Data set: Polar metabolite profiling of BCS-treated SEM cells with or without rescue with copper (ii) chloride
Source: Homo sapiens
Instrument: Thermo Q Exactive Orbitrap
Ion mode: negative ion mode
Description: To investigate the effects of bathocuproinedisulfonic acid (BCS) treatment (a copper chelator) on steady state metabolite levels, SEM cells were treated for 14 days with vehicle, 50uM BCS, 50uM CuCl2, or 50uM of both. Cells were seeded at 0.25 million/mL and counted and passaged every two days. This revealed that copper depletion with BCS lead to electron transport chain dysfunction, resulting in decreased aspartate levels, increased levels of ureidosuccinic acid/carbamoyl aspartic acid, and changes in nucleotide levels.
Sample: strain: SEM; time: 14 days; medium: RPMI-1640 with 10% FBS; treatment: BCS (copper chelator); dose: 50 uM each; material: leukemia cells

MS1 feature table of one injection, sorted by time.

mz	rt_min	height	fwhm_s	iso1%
177.092	11.09	1.2e5	496	-
173.082	11.09	1.2e5	50	-
103.040	11.09	1.1e5	39	-
282.020	11.11	1.9e5	7	-
320.047	11.11	1.3e5	18	-
381.049	11.12	6.3e5	24	14
223.046	11.12	3.2e5	12	-
185.155	11.12	2.3e5	214	-
170.958	11.12	2.2e5	15	-
561.948	11.12	1.8e5	10	-
367.487	11.12	1.5e5	10	-
559.913	11.12	1.5e5	11	-
469.970	11.12	1.4e5	12	-
547.967	11.12	1.2e5	13	-
751.966	11.12	1.2e5	10	-
392.904	11.14	4.3e5	12	22
625.941	11.14	2.2e5	12	37
528.458	11.14	2.0e5	7	-
133.087	11.14	1.3e5	81	-
429.089	11.14	1.2e5	17	-
543.435	11.14	1.2e5	4	-
516.973	11.16	7.7e5	7	37
545.968	11.16	7.1e5	12	27
289.115	11.16	3.7e5	9	-
543.935	11.16	3.1e5	9	17
587.980	11.16	2.6e5	6	20
264.976	11.16	1.4e5	9	-
264.474	11.17	9.2e5	11	-
558.913	11.17	6.9e5	15	-
134.047	11.17	6.6e5	18	-
78.959	11.17	5.0e5	12	-
425.039	11.17	2.9e5	15	-
90.971	11.17	2.7e5	19	-
549.939	11.17	2.6e5	9	25
158.925	11.17	1.9e5	12	-
295.067	11.17	1.7e5	24	-
576.922	11.17	1.4e5	15	-
546.503	11.17	1.2e5	7	-
388.966	11.19	2.5e5	33	-
263.944	11.19	8.4e5	18	7
195.030	11.19	2.4e5	15	-
505.949	11.19	1.5e5	10	-
285.025	11.19	1.4e5	30	-
357.047	11.19	1.4e5	21	-
363.056	11.19	1.4e5	25	-
327.036	11.19	1.3e5	16	-
84.009	11.19	1.1e5	33	-
154.947	11.19	1.1e5	7	-
346.057	11.21	1.2e5	21	-
278.952	11.22	5.0e5	12	-
402.995	11.22	2.1e5	10	-
265.057	11.22	1.5e5	8	-
801.983	11.22	1.3e5	9	-
565.958	11.22	1.2e5	15	-
169.015	11.22	1.2e5	9	-
351.998	11.22	1.2e5	8	-
331.031	11.22	1.1e5	13	-
139.023	11.22	1.1e5	9	-
203.020	11.22	1.1e5	10	-
449.035	11.22	1.1e5	7	-
744.086	11.22	1.0e5	7	-
241.012	11.24	1.5e6	9	9
319.044	11.24	1.3e6	19	-
279.015	11.24	1.2e6	10	17
704.004	11.24	1.1e6	12	28
395.026	11.24	4.9e5	12	13
132.070	11.24	2.4e5	9	-
163.040	11.24	2.1e5	13	-
205.160	11.24	2.1e5	461	-
248.041	11.24	1.3e5	12	-
106.023	11.24	1.3e5	12	-
719.984	11.24	1.3e5	10	-
274.057	11.24	1.2e5	6	-
155.072	11.24	1.1e5	31	-
113.061	11.24	1.1e5	82	-
428.027	11.24	1.1e5	12	-
307.031	11.24	1.0e5	15	-
295.046	11.24	1.0e5	13	-
362.051	11.26	6.2e5	12	9
179.020	11.27	1.8e6	13	8
267.036	11.27	6.3e5	10	9
417.055	11.27	4.7e5	6	11
509.059	11.27	3.2e5	11	-
351.497	11.27	2.8e5	12	17
287.041	11.27	1.9e5	19	-
394.031	11.27	1.6e5	13	-
278.052	11.27	1.6e5	7	-
880.051	11.27	1.5e5	7	-
140.983	11.27	1.5e5	15	-
483.044	11.27	1.4e5	8	-
390.048	11.27	1.3e5	8	-
173.082	11.27	1.3e5	265	-
725.989	11.27	1.1e5	13	-
123.015	11.27	1.1e5	47	-
234.062	11.29	1.7e5	10	-
158.010	11.29	1.6e6	10	-
115.004	11.29	1.5e6	10	-
88.040	11.29	1.2e6	10	-
114.020	11.29	7.5e5	12	-
157.026	11.29	6.9e5	10	-
176.034	11.29	5.9e5	10	-
391.044	11.29	4.1e5	9	-
309.047	11.29	3.9e5	32	-
251.041	11.29	3.8e5	18	-
71.014	11.29	3.3e5	13	-
133.027	11.29	2.9e5	10	-
303.036	11.29	2.5e5	33	-
734.957	11.29	1.8e5	12	-
134.988	11.29	1.7e5	10	-
367.031	11.29	1.6e5	18	-
199.098	11.29	1.6e5	144	-
122.025	11.29	1.5e5	79	-
495.087	11.29	1.3e5	9	-
136.040	11.29	1.3e5	71	-
135.971	11.29	1.3e5	39	-
241.035	11.29	1.3e5	11	-
204.999	11.29	1.1e5	15	-
237.025	11.29	1.1e5	21	-
231.051	11.29	1.0e5	12	-
373.062	11.31	1.9e6	9	12
293.051	11.31	1.3e6	12	14
363.069	11.31	3.3e5	22	16
405.040	11.31	3.1e5	13	-
321.047	11.31	2.8e5	24	-
261.966	11.32	8.5e5	16	9
249.025	11.32	4.3e5	16	14
389.036	11.32	2.7e5	8	-
259.023	11.32	2.2e5	11	-
571.088	11.32	1.9e5	9	-
159.030	11.32	1.4e5	18	-
347.063	11.32	1.4e5	36	-
183.103	11.32	1.4e5	175	-
383.060	11.32	1.2e5	12	-
189.041	11.32	1.1e5	10	-
329.052	11.32	1.0e5	42	-
275.041	11.34	9.4e5	36	-
154.012	11.34	6.0e5	15	-
249.062	11.34	5.3e5	10	-
197.018	11.34	5.0e5	15	-
281.052	11.34	2.9e5	13	-
200.986	11.34	2.4e5	18	-
113.036	11.34	1.4e5	12	-
349.055	11.34	1.4e5	15	-
159.066	11.34	1.3e5	142	-
92.022	11.34	1.3e5	430	-
333.056	11.34	1.1e5	13	-
201.052	11.34	1.1e5	7	-
257.030	11.37	4.6e5	17	13
367.064	11.37	2.6e5	15	8
571.010	11.37	2.4e5	12	-
323.062	11.37	1.9e5	15	-
237.004	11.37	1.4e5	9	-
188.982	11.37	1.3e5	27	-
166.015	11.37	1.2e5	64	-
243.015	11.37	1.1e5	14	-
185.046	11.39	2.2e5	11	-
78.959	11.39	1.8e5	24	-
294.995	11.39	1.7e5	7	-
221.030	11.41	7.3e5	15	-
315.036	11.42	2.4e5	14	17
295.042	11.42	1.3e5	7	-
271.010	11.42	1.3e5	8	-
153.092	11.42	1.1e5	44	-
341.073	11.43	9.2e5	12	14
144.111	11.44	1.4e5	139	-
108.996	11.47	1.2e5	67	-
201.004	11.49	1.5e6	12	9
335.007	11.49	1.1e6	9	8
246.990	11.49	5.3e5	6	-
246.034	11.49	4.0e5	14	-
72.993	11.49	3.6e5	14	-
334.010	11.49	2.9e5	10	-
277.001	11.49	2.9e5	6	-
293.032	11.49	2.5e5	8	-
222.973	11.49	2.1e5	11	-
263.022	11.49	1.5e5	9	-
245.994	11.49	1.4e5	6	-
307.011	11.49	1.3e5	8	-
337.022	11.49	1.2e5	11	-
227.020	11.49	1.2e5	27	-
299.954	11.49	1.1e5	15	-
291.017	11.49	1.1e5	8	-
285.073	11.51	2.6e5	9	7
365.017	11.51	2.1e5	9	20
303.084	11.52	8.0e5	9	12
300.950	11.52	4.6e5	14	15
178.983	11.52	3.5e5	15	-
184.986	11.52	2.6e5	23	-
201.041	11.54	2.1e5	20	-
139.040	11.54	1.5e5	20	-
183.030	11.54	1.4e5	17	-
330.961	11.54	1.1e5	18	-
291.036	11.57	9.6e5	14	12
173.009	11.57	4.5e5	24	-
378.928	11.57	1.2e5	14	-
334.047	11.59	1.1e5	14	-
407.084	11.59	2.1e5	35	-
438.014	11.59	1.9e5	18	-
265.057	11.59	1.2e5	11	-
273.025	11.62	6.0e5	11	14
343.031	11.62	2.0e5	14	-
258.921	11.62	1.7e5	14	-
172.958	11.64	6.4e5	17	-
335.043	11.64	4.7e5	14	-
168.981	11.64	3.6e5	9	-
170.994	11.64	1.7e5	12	-
259.023	11.64	1.7e5	12	-
351.057	11.64	1.6e5	35	-
369.047	11.64	1.0e5	13	-
335.062	11.66	2.3e5	26	7
317.052	11.66	2.2e5	17	16
305.052	11.67	6.3e5	14	-
221.009	11.67	4.2e5	9	16
177.019	11.67	2.3e5	12	-
145.014	11.67	1.5e5	27	-
113.024	11.67	1.3e5	53	-
154.015	11.67	1.3e5	15	-
403.052	11.69	2.1e5	12	16
279.036	11.69	9.9e5	12	11
219.015	11.69	4.7e5	11	-
231.015	11.69	1.3e5	9	-
312.008	11.69	1.2e5	13	-
187.025	11.69	1.0e5	35	-
262.953	11.72	1.7e5	8	-
447.078	11.72	1.6e5	19	-
360.971	11.74	1.2e5	9	-
390.982	11.74	2.6e5	9	14
247.007	11.74	1.0e5	8	-
362.085	11.76	1.3e5	11	-
89.991	11.77	1.1e6	6	-
209.030	11.77	1.1e6	17	5
158.010	11.77	5.0e5	11	-
282.994	11.77	2.7e5	19	-
252.982	11.77	2.1e5	27	7
267.036	11.77	2.0e5	23	-
617.957	11.80	3.0e5	14	26
744.087	11.80	2.7e5	11	-
368.924	11.80	1.1e5	19	-
290.947	11.82	1.2e6	12	14
90.992	11.82	6.2e5	14	-
128.968	11.82	5.4e5	14	-
312.943	11.82	4.2e5	15	15
88.965	11.82	3.3e5	6	-
263.022	11.82	3.2e5	13	-
186.965	11.82	3.1e5	12	-
138.988	11.82	2.6e5	14	-
88.984	11.82	2.5e5	14	-
212.969	11.82	2.2e5	15	-
371.539	11.82	1.9e5	9	38
216.939	11.82	1.8e5	14	-
203.020	11.82	1.8e5	26	-
212.977	11.82	1.3e5	12	-
305.063	11.84	7.5e5	11	16
282.957	11.84	2.4e5	8	-
226.932	11.84	2.0e5	8	-
324.899	11.84	1.2e5	9	-
209.976	11.85	1.5e6	15	-
132.995	11.85	8.3e5	11	-
110.970	11.85	7.7e5	18	-
204.980	11.85	6.8e5	9	-
376.895	11.85	4.3e5	8	18
306.926	11.85	3.5e5	11	-
211.972	11.85	3.2e5	15	-
221.939	11.85	2.8e5	11	-
307.012	11.85	2.6e5	9	18
200.953	11.85	2.5e5	11	-
131.999	11.85	1.9e5	11	-
203.983	11.85	1.9e5	9	-
424.921	11.85	1.6e5	15	-
418.903	11.85	1.5e5	12	10
137.036	11.85	1.2e5	43	-
321.901	11.85	1.1e5	8	-
233.011	11.85	1.1e5	5	-
202.942	11.87	3.1e5	15	-
402.926	11.87	3.1e5	11	18
192.962	11.87	2.7e5	14	-
144.946	11.87	2.2e5	17	-
314.946	11.87	2.2e5	12	5
308.073	11.87	2.1e5	11	-
149.954	11.87	1.3e5	11	-
120.977	11.87	1.0e5	17	-
349.904	11.89	1.5e5	12	-
287.953	11.90	1.8e6	18	-
270.939	11.90	1.4e6	19	-
617.156	11.90	9.7e5	11	22
289.949	11.90	7.4e5	17	-
611.148	11.90	5.6e5	11	29
88.991	11.90	4.5e5	9	-
269.943	11.90	3.9e5	17	-
365.931	11.90	2.6e5	19	-
89.010	11.90	2.6e5	11	-
237.004	11.90	1.9e5	16	-
300.076	11.90	1.6e5	15	-
114.984	11.90	1.4e5	12	-
228.921	11.90	1.3e5	17	-
185.009	11.90	1.3e5	15	-
614.151	11.90	1.3e5	11	15
347.921	11.90	1.1e5	18	-
588.076	11.92	7.2e5	10	20
348.917	11.92	3.3e5	20	-
200.965	11.92	1.5e6	18	-
198.954	11.92	4.0e5	38	-
88.991	11.92	3.2e5	12	-
271.939	11.92	1.5e5	18	-
166.975	11.92	1.4e5	12	-
392.924	11.92	1.2e5	17	-
293.534	11.92	1.2e5	9	-
312.930	11.92	1.2e5	13	-
639.137	11.92	1.2e5	11	22
366.928	11.95	1.0e6	18	19
115.004	11.95	3.5e5	11	-
239.020	11.95	3.2e5	12	12
272.936	11.95	1.3e5	15	-
218.994	11.95	1.1e5	9	-
409.976	11.97	2.1e5	17	19
444.905	11.97	1.9e5	9	-
276.073	11.97	1.5e5	9	-
233.030	12.00	6.9e5	17	-
246.062	12.00	4.1e5	9	-
262.953	12.00	2.0e5	17	-
228.051	12.00	2.0e5	13	-
88.004	12.00	1.3e5	76	-
139.004	12.00	1.1e5	30	-
150.963	12.00	1.1e5	11	-
231.015	12.02	3.7e5	12	-
208.938	12.02	2.2e5	11	-
140.983	12.05	4.3e5	23	-
261.073	12.05	2.7e5	11	-
247.057	12.05	1.7e5	10	-
138.971	12.07	6.7e5	9	-
216.910	12.07	6.5e5	9	-
194.928	12.07	3.8e5	8	-
205.035	12.07	3.0e5	12	-
99.009	12.07	2.5e5	14	-
387.057	12.07	2.3e5	21	-
390.982	12.07	2.3e5	18	20
118.942	12.10	5.7e5	12	-
261.025	12.10	5.7e5	13	12
313.004	12.10	4.1e5	19	-
170.994	12.10	2.3e5	21	-
492.932	12.10	2.2e5	8	17
333.047	12.10	2.2e5	35	-
125.024	12.10	1.8e5	35	-
174.938	12.10	1.1e5	9	-
218.944	12.10	1.0e5	11	-
186.005	12.10	1.0e5	15	-
229.047	12.10	1.0e5	11	-
98.956	12.10	1.0e5	12	-
377.073	12.12	2.9e5	14	16
373.042	12.12	1.5e5	16	12
353.073	12.12	4.2e5	8	12
215.020	12.12	2.4e5	24	-
217.036	12.12	2.3e5	14	-
182.994	12.12	1.7e5	12	-
351.038	12.12	1.4e5	9	-
277.020	12.12	1.0e5	9	-
294.994	12.14	2.3e5	14	8
482.961	12.15	4.5e5	17	-
219.015	12.15	3.1e5	12	-
372.971	12.15	2.2e5	12	16
158.935	12.15	1.2e5	12	-
335.062	12.17	3.1e5	13	15
267.015	12.17	2.1e5	14	19
297.883	12.17	1.0e5	18	-
407.084	12.18	1.7e5	14	20
197.009	12.18	1.6e5	18	-
232.925	12.18	1.3e5	9	-
154.015	12.18	1.0e5	23	-
442.018	12.20	7.9e5	16	10
111.009	12.20	6.2e5	17	-
504.930	12.20	1.8e5	16	31
223.024	12.20	1.6e5	12	-
359.062	12.20	1.3e5	22	-
244.046	12.22	2.7e5	11	-
173.009	12.23	4.1e5	17	-
154.947	12.23	2.9e5	18	-
177.004	12.23	2.5e5	21	-
339.057	12.23	1.2e5	15	-
123.999	12.25	1.6e6	8	-
189.041	12.25	3.0e5	12	-
198.060	12.25	1.4e5	11	-
208.018	12.25	1.3e5	12	-
154.062	12.25	1.1e5	26	-
162.960	12.25	1.0e5	14	-
163.025	12.28	1.2e6	14	7
310.989	12.28	3.7e5	12	11
290.968	12.28	1.6e5	9	-
153.019	12.28	1.3e5	23	-
309.992	12.28	1.1e5	9	-
251.962	12.28	1.0e5	14	-
207.015	12.30	1.9e6	15	-
388.966	12.30	3.1e5	12	18
119.035	12.30	1.1e5	14	-
259.046	12.33	2.4e5	12	-
221.030	12.33	1.8e5	11	-
230.986	12.33	1.6e5	10	-
103.040	12.33	1.1e5	65	-
155.072	12.33	1.0e5	59	-
108.003	12.35	5.2e5	8	-
461.904	12.35	1.9e5	15	-
